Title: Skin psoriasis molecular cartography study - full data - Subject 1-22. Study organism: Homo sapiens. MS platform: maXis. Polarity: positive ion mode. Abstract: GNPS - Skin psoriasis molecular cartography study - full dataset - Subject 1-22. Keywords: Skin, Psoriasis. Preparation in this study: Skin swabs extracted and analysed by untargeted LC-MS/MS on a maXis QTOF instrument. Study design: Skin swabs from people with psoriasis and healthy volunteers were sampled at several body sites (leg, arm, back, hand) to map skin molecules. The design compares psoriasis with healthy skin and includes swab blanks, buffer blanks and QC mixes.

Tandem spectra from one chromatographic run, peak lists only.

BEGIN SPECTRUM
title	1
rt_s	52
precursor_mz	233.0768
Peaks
m/z: 125.0900 Int.: 5
m/z: 135.0795 Int.: 6
m/z: 153.0889 Int.: 5
m/z: 168.0622 Int.: 5
m/z: 181.0836 Int.: 6
m/z: 185.0404 Int.: 6
m/z: 199.0951 Int.: 28
m/z: 217.1131 Int.: 7
m/z: 217.1443 Int.: 7
m/z: 233.0775 Int.: 100
END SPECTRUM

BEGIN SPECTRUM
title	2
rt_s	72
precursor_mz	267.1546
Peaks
m/z: 95.0491 Int.: 10
m/z: 109.0696 Int.: 8
m/z: 166.0875 Int.: 7
m/z: 174.0897 Int.: 7
m/z: 231.1610 Int.: 7
m/z: 249.1467 Int.: 13
m/z: 251.0955 Int.: 10
m/z: 251.1864 Int.: 33
m/z: 257.0813 Int.: 7
m/z: 267.1561 Int.: 100
END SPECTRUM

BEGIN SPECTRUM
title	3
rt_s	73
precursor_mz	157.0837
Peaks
m/z: 95.0520 Int.: 9
m/z: 97.0671 Int.: 17
m/z: 111.0783 Int.: 9
m/z: 122.0663 Int.: 9
m/z: 124.0621 Int.: 10
m/z: 129.0655 Int.: 11
m/z: 139.0752 Int.: 14
m/z: 140.0773 Int.: 9
m/z: 155.0488 Int.: 13
m/z: 157.0849 Int.: 100
END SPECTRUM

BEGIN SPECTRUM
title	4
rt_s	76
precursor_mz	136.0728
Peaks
m/z: 89.0600 Int.: 11
m/z: 90.0642 Int.: 14
m/z: 91.0755 Int.: 16
m/z: 107.0829 Int.: 10
m/z: 109.0650 Int.: 13
m/z: 117.0899 Int.: 13
m/z: 136.0748 Int.: 100
END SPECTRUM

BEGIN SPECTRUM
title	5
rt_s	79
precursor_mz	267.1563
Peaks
m/z: 103.0404 Int.: 8
m/z: 169.1241 Int.: 9
m/z: 183.0985 Int.: 8
m/z: 189.0535 Int.: 10
m/z: 193.0744 Int.: 8
m/z: 213.1154 Int.: 11
m/z: 233.0742 Int.: 9
m/z: 249.1492 Int.: 32
m/z: 251.1884 Int.: 30
m/z: 267.1563 Int.: 100
END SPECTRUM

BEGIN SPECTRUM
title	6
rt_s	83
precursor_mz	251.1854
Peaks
m/z: 101.0612 Int.: 32
m/z: 117.0919 Int.: 97
m/z: 119.0853 Int.: 17
m/z: 136.0723 Int.: 22
m/z: 181.0460 Int.: 18
m/z: 183.0971 Int.: 21
m/z: 215.0877 Int.: 16
m/z: 235.1106 Int.: 36
m/z: 235.1560 Int.: 32
m/z: 251.1855 Int.: 100
END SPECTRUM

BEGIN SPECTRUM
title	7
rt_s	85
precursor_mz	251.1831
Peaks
m/z: 117.0911 Int.: 100
m/z: 137.0752 Int.: 16
m/z: 163.0928 Int.: 18
m/z: 175.1297 Int.: 36
m/z: 182.0883 Int.: 17
m/z: 188.1051 Int.: 18
m/z: 207.0963 Int.: 17
m/z: 231.0134 Int.: 20
m/z: 235.1087 Int.: 22
m/z: 251.1852 Int.: 98
END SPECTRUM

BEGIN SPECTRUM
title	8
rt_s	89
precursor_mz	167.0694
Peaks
m/z: 95.0499 Int.: 7
m/z: 103.0515 Int.: 9
m/z: 108.0878 Int.: 8
m/z: 109.0317 Int.: 7
m/z: 120.0794 Int.: 7
m/z: 121.0636 Int.: 7
m/z: 125.0594 Int.: 12
m/z: 133.0646 Int.: 9
m/z: 149.0581 Int.: 16
m/z: 167.0710 Int.: 100
END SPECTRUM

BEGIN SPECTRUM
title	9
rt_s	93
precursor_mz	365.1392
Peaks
m/z: 149.0281 Int.: 12
m/z: 157.1195 Int.: 14
m/z: 161.0672 Int.: 11
m/z: 167.0690 Int.: 99
m/z: 181.0876 Int.: 12
m/z: 183.0989 Int.: 19
m/z: 188.0703 Int.: 10
m/z: 215.1676 Int.: 11
m/z: 349.2579 Int.: 18
m/z: 365.1344 Int.: 100
END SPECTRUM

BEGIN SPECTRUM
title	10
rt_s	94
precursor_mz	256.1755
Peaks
m/z: 89.0622 Int.: 7
m/z: 105.0331 Int.: 6
m/z: 117.0948 Int.: 8
m/z: 133.0841 Int.: 13
m/z: 163.0768 Int.: 26
m/z: 221.1209 Int.: 5
m/z: 239.1470 Int.: 100
m/z: 239.2489 Int.: 5
m/z: 240.1452 Int.: 13
m/z: 241.1537 Int.: 6
END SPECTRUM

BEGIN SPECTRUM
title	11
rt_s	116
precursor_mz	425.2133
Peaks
m/z: 123.0437 Int.: 26
m/z: 139.0384 Int.: 52
m/z: 165.0556 Int.: 15
m/z: 207.0655 Int.: 9
m/z: 223.0939 Int.: 58
m/z: 225.1083 Int.: 48
m/z: 226.1122 Int.: 8
m/z: 291.0867 Int.: 100
m/z: 292.0899 Int.: 35
m/z: 293.0927 Int.: 8
END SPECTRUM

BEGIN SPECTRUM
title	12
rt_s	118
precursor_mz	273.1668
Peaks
m/z: 99.0409 Int.: 4
m/z: 125.0895 Int.: 6
m/z: 137.0605 Int.: 5
m/z: 171.0896 Int.: 5
m/z: 196.0938 Int.: 7
m/z: 201.0913 Int.: 5
m/z: 233.0368 Int.: 4
m/z: 239.1257 Int.: 5
m/z: 254.0950 Int.: 5
m/z: 273.1652 Int.: 100
END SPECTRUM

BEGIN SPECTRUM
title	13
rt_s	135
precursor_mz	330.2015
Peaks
m/z: 99.0425 Int.: 7
m/z: 105.0335 Int.: 10
m/z: 137.0574 Int.: 27
m/z: 149.0586 Int.: 100
m/z: 167.0685 Int.: 27
m/z: 182.0954 Int.: 7
m/z: 200.1018 Int.: 26
m/z: 215.1378 Int.: 17
m/z: 295.1926 Int.: 11
m/z: 330.2019 Int.: 100
END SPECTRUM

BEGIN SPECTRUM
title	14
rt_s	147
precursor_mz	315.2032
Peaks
m/z: 105.0348 Int.: 10
m/z: 149.0585 Int.: 78
m/z: 175.1176 Int.: 23
m/z: 194.0565 Int.: 13
m/z: 209.0799 Int.: 12
m/z: 212.1632 Int.: 79
m/z: 213.1714 Int.: 10
m/z: 281.0990 Int.: 13
m/z: 313.1939 Int.: 12
m/z: 315.2009 Int.: 100
END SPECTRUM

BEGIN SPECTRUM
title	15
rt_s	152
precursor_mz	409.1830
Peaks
m/z: 106.0278 Int.: 13
m/z: 124.0383 Int.: 12
m/z: 157.1187 Int.: 5
m/z: 250.0666 Int.: 10
m/z: 260.1486 Int.: 19
m/z: 268.0843 Int.: 12
m/z: 278.1616 Int.: 100
m/z: 279.1634 Int.: 14
m/z: 407.1931 Int.: 6
m/z: 409.1840 Int.: 77
END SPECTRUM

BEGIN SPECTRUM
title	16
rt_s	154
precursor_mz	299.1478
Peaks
m/z: 99.0440 Int.: 28
m/z: 125.0997 Int.: 24
m/z: 159.0657 Int.: 32
m/z: 199.0931 Int.: 27
m/z: 216.1209 Int.: 40
m/z: 281.1406 Int.: 100
m/z: 283.1594 Int.: 24
m/z: 283.1991 Int.: 22
m/z: 297.1356 Int.: 32
m/z: 299.1469 Int.: 74
END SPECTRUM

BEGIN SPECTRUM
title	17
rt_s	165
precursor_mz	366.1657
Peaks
m/z: 115.0753 Int.: 4
m/z: 117.0909 Int.: 3
m/z: 137.0598 Int.: 4
m/z: 157.1203 Int.: 7
m/z: 158.1213 Int.: 3
m/z: 234.1226 Int.: 100
m/z: 235.1252 Int.: 13
m/z: 349.1328 Int.: 4
m/z: 349.2557 Int.: 7
m/z: 351.2128 Int.: 4
END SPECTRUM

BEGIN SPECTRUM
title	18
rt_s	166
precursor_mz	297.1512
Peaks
m/z: 107.0483 Int.: 33
m/z: 133.0653 Int.: 53
m/z: 149.0590 Int.: 30
m/z: 211.0742 Int.: 34
m/z: 225.0875 Int.: 47
m/z: 237.0912 Int.: 29
m/z: 278.1277 Int.: 33
m/z: 279.1422 Int.: 57
m/z: 295.1485 Int.: 100
m/z: 295.1968 Int.: 24
END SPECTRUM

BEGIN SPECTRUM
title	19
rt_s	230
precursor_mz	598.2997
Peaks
m/z: 167.0697 Int.: 2
m/z: 184.0725 Int.: 100
m/z: 185.0764 Int.: 4
m/z: 283.1706 Int.: 3
m/z: 295.0986 Int.: 3
m/z: 307.1697 Int.: 6
m/z: 349.1768 Int.: 2
m/z: 595.3486 Int.: 4
m/z: 596.3409 Int.: 4
m/z: 598.2988 Int.: 81
END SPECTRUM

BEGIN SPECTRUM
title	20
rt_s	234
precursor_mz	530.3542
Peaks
m/z: 89.0598 Int.: 27
m/z: 103.0738 Int.: 22
m/z: 129.0902 Int.: 9
m/z: 133.0855 Int.: 55
m/z: 177.1118 Int.: 24
m/z: 209.1555 Int.: 10
m/z: 459.3130 Int.: 13
m/z: 477.2838 Int.: 9
m/z: 479.3493 Int.: 11
m/z: 530.3527 Int.: 100
END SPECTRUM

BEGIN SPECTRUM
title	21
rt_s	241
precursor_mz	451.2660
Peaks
m/z: 133.0874 Int.: 6
m/z: 223.1282 Int.: 7
m/z: 245.1369 Int.: 7
m/z: 335.1899 Int.: 5
m/z: 393.2254 Int.: 7
m/z: 431.2317 Int.: 7
m/z: 432.2349 Int.: 6
m/z: 435.2782 Int.: 5
m/z: 449.2513 Int.: 42
m/z: 451.2647 Int.: 100
END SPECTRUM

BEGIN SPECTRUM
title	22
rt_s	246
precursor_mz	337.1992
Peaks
m/z: 99.0446 Int.: 1
m/z: 125.0959 Int.: 2
m/z: 149.0967 Int.: 1
m/z: 249.1433 Int.: 1
m/z: 317.2148 Int.: 2
m/z: 319.1894 Int.: 3
m/z: 320.1939 Int.: 1
m/z: 335.1803 Int.: 10
m/z: 335.2185 Int.: 4
m/z: 337.1982 Int.: 100
END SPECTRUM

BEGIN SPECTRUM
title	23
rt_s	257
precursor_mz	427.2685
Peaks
m/z: 99.0426 Int.: 66
m/z: 125.0967 Int.: 65
m/z: 143.1079 Int.: 100
m/z: 295.1899 Int.: 60
m/z: 391.2463 Int.: 73
m/z: 393.2571 Int.: 88
m/z: 395.2748 Int.: 66
m/z: 409.2232 Int.: 65
m/z: 425.2608 Int.: 57
m/z: 427.2743 Int.: 100
END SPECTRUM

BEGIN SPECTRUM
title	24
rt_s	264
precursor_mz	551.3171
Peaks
m/z: 184.0708 Int.: 16
m/z: 335.1843 Int.: 9
m/z: 393.2305 Int.: 7
m/z: 435.2370 Int.: 11
m/z: 517.3185 Int.: 7
m/z: 531.2866 Int.: 7
m/z: 533.3212 Int.: 7
m/z: 535.3377 Int.: 7
m/z: 549.3044 Int.: 49
m/z: 551.3171 Int.: 100
END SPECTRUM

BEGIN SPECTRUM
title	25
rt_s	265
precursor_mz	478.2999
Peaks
m/z: 137.0577 Int.: 31
m/z: 217.1393 Int.: 50
m/z: 227.1264 Int.: 75
m/z: 245.1387 Int.: 53
m/z: 443.2653 Int.: 100
m/z: 444.2691 Int.: 33
m/z: 459.2617 Int.: 78
m/z: 460.2632 Int.: 35
m/z: 475.2647 Int.: 50
m/z: 476.2686 Int.: 69
END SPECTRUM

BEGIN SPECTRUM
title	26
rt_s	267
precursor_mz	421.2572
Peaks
m/z: 125.0990 Int.: 12
m/z: 211.0961 Int.: 13
m/z: 227.1263 Int.: 19
m/z: 229.1440 Int.: 16
m/z: 245.1353 Int.: 25
m/z: 385.2223 Int.: 22
m/z: 387.2383 Int.: 30
m/z: 403.2468 Int.: 20
m/z: 419.2425 Int.: 100
m/z: 421.2548 Int.: 90
END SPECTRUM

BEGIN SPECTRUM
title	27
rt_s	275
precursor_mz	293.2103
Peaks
m/z: 95.0502 Int.: 12
m/z: 109.0996 Int.: 11
m/z: 111.0783 Int.: 11
m/z: 123.0433 Int.: 11
m/z: 149.0937 Int.: 16
m/z: 157.1199 Int.: 12
m/z: 163.1122 Int.: 12
m/z: 191.1414 Int.: 10
m/z: 275.1994 Int.: 17
m/z: 293.2107 Int.: 100
END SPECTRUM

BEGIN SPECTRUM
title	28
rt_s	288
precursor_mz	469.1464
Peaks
m/z: 107.0874 Int.: 7
m/z: 195.0998 Int.: 9
m/z: 227.1328 Int.: 9
m/z: 279.1535 Int.: 7
m/z: 435.2768 Int.: 15
m/z: 451.3174 Int.: 7
m/z: 453.2486 Int.: 9
m/z: 467.2209 Int.: 9
m/z: 467.2586 Int.: 27
m/z: 469.1480 Int.: 100
END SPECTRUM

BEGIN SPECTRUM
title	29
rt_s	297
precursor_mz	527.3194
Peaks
m/z: 125.0952 Int.: 31
m/z: 163.1121 Int.: 36
m/z: 459.3083 Int.: 37
m/z: 477.3216 Int.: 49
m/z: 493.2868 Int.: 38
m/z: 493.3136 Int.: 40
m/z: 495.3363 Int.: 55
m/z: 509.3059 Int.: 34
m/z: 525.3060 Int.: 50
m/z: 527.3177 Int.: 100
END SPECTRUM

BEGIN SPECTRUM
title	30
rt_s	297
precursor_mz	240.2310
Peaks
m/z: 105.0357 Int.: 6
m/z: 106.0352 Int.: 4
m/z: 117.0933 Int.: 7
m/z: 125.0968 Int.: 3
m/z: 163.0749 Int.: 24
m/z: 164.0772 Int.: 8
m/z: 165.0694 Int.: 4
m/z: 209.0591 Int.: 7
m/z: 221.1539 Int.: 4
m/z: 240.2304 Int.: 100
END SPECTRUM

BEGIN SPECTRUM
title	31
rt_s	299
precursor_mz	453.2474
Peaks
m/z: 101.0618 Int.: 5
m/z: 107.0874 Int.: 5
m/z: 111.0799 Int.: 5
m/z: 133.0974 Int.: 8
m/z: 163.1084 Int.: 5
m/z: 227.1293 Int.: 14
m/z: 435.2662 Int.: 6
m/z: 437.2625 Int.: 6
m/z: 451.2705 Int.: 64
m/z: 453.2459 Int.: 100
END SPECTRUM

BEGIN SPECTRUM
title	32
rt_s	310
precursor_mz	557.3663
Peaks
m/z: 125.0948 Int.: 46
m/z: 211.1300 Int.: 42
m/z: 213.1100 Int.: 51
m/z: 227.1262 Int.: 86
m/z: 245.1387 Int.: 46
m/z: 399.2372 Int.: 38
m/z: 521.3510 Int.: 88
m/z: 523.3621 Int.: 62
m/z: 539.3573 Int.: 71
m/z: 555.3047 Int.: 100
END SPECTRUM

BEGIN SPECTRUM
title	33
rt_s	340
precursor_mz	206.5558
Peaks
m/z: 95.0473 Int.: 15
m/z: 105.0337 Int.: 100
m/z: 160.9863 Int.: 30
m/z: 161.9967 Int.: 17
m/z: 177.0413 Int.: 14
m/z: 179.0013 Int.: 41
m/z: 186.0448 Int.: 21
m/z: 195.0462 Int.: 37
m/z: 197.0092 Int.: 59
m/z: 204.0531 Int.: 17
END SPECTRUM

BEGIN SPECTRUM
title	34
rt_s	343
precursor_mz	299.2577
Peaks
m/z: 97.0997 Int.: 31
m/z: 107.0857 Int.: 21
m/z: 123.1145 Int.: 20
m/z: 137.0957 Int.: 26
m/z: 141.1273 Int.: 25
m/z: 173.1300 Int.: 25
m/z: 245.1441 Int.: 18
m/z: 280.2307 Int.: 18
m/z: 281.2470 Int.: 34
m/z: 299.2599 Int.: 100
END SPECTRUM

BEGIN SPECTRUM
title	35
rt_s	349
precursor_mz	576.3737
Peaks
m/z: 189.1126 Int.: 39
m/z: 227.1282 Int.: 85
m/z: 245.1354 Int.: 38
m/z: 313.2694 Int.: 100
m/z: 314.2758 Int.: 35
m/z: 324.2476 Int.: 27
m/z: 369.2281 Int.: 50
m/z: 387.2382 Int.: 36
m/z: 541.3398 Int.: 70
m/z: 555.3528 Int.: 48
END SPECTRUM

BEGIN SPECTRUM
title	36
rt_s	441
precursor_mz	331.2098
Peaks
m/z: 105.0306 Int.: 4
m/z: 149.0579 Int.: 66
m/z: 149.0863 Int.: 6
m/z: 221.2284 Int.: 5
m/z: 239.2387 Int.: 14
m/z: 313.2718 Int.: 15
m/z: 314.2714 Int.: 6
m/z: 329.1909 Int.: 8
m/z: 329.2378 Int.: 3
m/z: 331.2084 Int.: 100
END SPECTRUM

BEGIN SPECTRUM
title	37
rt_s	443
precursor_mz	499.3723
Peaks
m/z: 133.0851 Int.: 100
m/z: 177.1110 Int.: 49
m/z: 283.1726 Int.: 36
m/z: 285.2802 Int.: 35
m/z: 405.3542 Int.: 36
m/z: 490.8563 Int.: 31
m/z: 493.3454 Int.: 42
m/z: 497.2737 Int.: 65
m/z: 497.3615 Int.: 47
m/z: 499.3704 Int.: 61
END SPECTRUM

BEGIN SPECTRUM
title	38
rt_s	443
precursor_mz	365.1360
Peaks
m/z: 101.0957 Int.: 5
m/z: 123.0419 Int.: 5
m/z: 151.0936 Int.: 13
m/z: 195.1002 Int.: 5
m/z: 255.1218 Int.: 6
m/z: 347.3203 Int.: 7
m/z: 349.2571 Int.: 6
m/z: 349.3157 Int.: 8
m/z: 363.2406 Int.: 6
m/z: 365.1350 Int.: 100
END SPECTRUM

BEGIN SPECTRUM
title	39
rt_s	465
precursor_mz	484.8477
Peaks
m/z: 157.1304 Int.: 64
m/z: 215.1610 Int.: 85
m/z: 227.1267 Int.: 42
m/z: 233.1725 Int.: 100
m/z: 283.1544 Int.: 45
m/z: 291.2133 Int.: 78
m/z: 331.2328 Int.: 46
m/z: 447.5438 Int.: 51
m/z: 481.8009 Int.: 62
m/z: 483.3228 Int.: 49
END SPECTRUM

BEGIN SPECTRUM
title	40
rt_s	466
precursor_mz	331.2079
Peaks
m/z: 105.0314 Int.: 5
m/z: 111.0629 Int.: 2
m/z: 135.0839 Int.: 2
m/z: 147.0811 Int.: 2
m/z: 149.0586 Int.: 44
m/z: 239.2307 Int.: 2
m/z: 251.1653 Int.: 2
m/z: 313.2910 Int.: 3
m/z: 329.1934 Int.: 2
m/z: 331.2069 Int.: 100
END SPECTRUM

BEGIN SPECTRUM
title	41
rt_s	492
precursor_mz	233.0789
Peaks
m/z: 96.9210 Int.: 5
m/z: 107.9658 Int.: 7
m/z: 151.1045 Int.: 2
m/z: 153.0898 Int.: 4
m/z: 197.1114 Int.: 3
m/z: 215.1129 Int.: 4
m/z: 216.1464 Int.: 4
m/z: 217.1122 Int.: 9
m/z: 233.0776 Int.: 100
END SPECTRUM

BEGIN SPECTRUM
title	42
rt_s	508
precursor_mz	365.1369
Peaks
m/z: 133.0961 Int.: 6
m/z: 151.0933 Int.: 7
m/z: 157.1207 Int.: 7
m/z: 227.1264 Int.: 4
m/z: 229.1510 Int.: 3
m/z: 307.2099 Int.: 4
m/z: 348.2540 Int.: 4
m/z: 349.2618 Int.: 19
m/z: 363.2514 Int.: 8
m/z: 365.1357 Int.: 100
END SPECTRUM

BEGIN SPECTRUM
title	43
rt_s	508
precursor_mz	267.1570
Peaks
m/z: 117.0526 Int.: 3
m/z: 117.0904 Int.: 3
m/z: 153.0839 Int.: 3
m/z: 163.1145 Int.: 3
m/z: 169.1108 Int.: 3
m/z: 232.1632 Int.: 3
m/z: 249.1491 Int.: 8
m/z: 250.9365 Int.: 3
m/z: 265.1462 Int.: 3
m/z: 267.1572 Int.: 100
END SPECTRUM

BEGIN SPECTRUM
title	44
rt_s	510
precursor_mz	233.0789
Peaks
m/z: 80.9490 Int.: 6
m/z: 95.0841 Int.: 3
m/z: 125.0926 Int.: 8
m/z: 164.0098 Int.: 5
m/z: 174.1036 Int.: 7
m/z: 233.0798 Int.: 100
END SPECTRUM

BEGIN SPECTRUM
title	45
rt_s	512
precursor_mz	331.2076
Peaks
m/z: 149.0592 Int.: 22
m/z: 150.0658 Int.: 9
m/z: 181.1923 Int.: 2
m/z: 195.0971 Int.: 2
m/z: 215.1223 Int.: 2
m/z: 313.1791 Int.: 2
m/z: 329.1575 Int.: 6
m/z: 329.1949 Int.: 13
m/z: 329.2367 Int.: 4
m/z: 331.2088 Int.: 100
END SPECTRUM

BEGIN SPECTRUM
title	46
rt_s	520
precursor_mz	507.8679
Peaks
m/z: 89.0577 Int.: 61
m/z: 133.0861 Int.: 86
m/z: 177.1121 Int.: 51
m/z: 221.1352 Int.: 53
m/z: 373.2140 Int.: 57
m/z: 497.3761 Int.: 40
m/z: 499.3557 Int.: 100
m/z: 499.8586 Int.: 56
m/z: 500.3553 Int.: 41
m/z: 507.8680 Int.: 93
END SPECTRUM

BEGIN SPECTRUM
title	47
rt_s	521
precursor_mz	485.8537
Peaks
m/z: 89.0587 Int.: 29
m/z: 133.0867 Int.: 54
m/z: 175.1144 Int.: 26
m/z: 177.1138 Int.: 28
m/z: 193.1233 Int.: 44
m/z: 211.1333 Int.: 100
m/z: 212.1336 Int.: 38
m/z: 233.1136 Int.: 34
m/z: 351.1988 Int.: 32
m/z: 477.3367 Int.: 23
END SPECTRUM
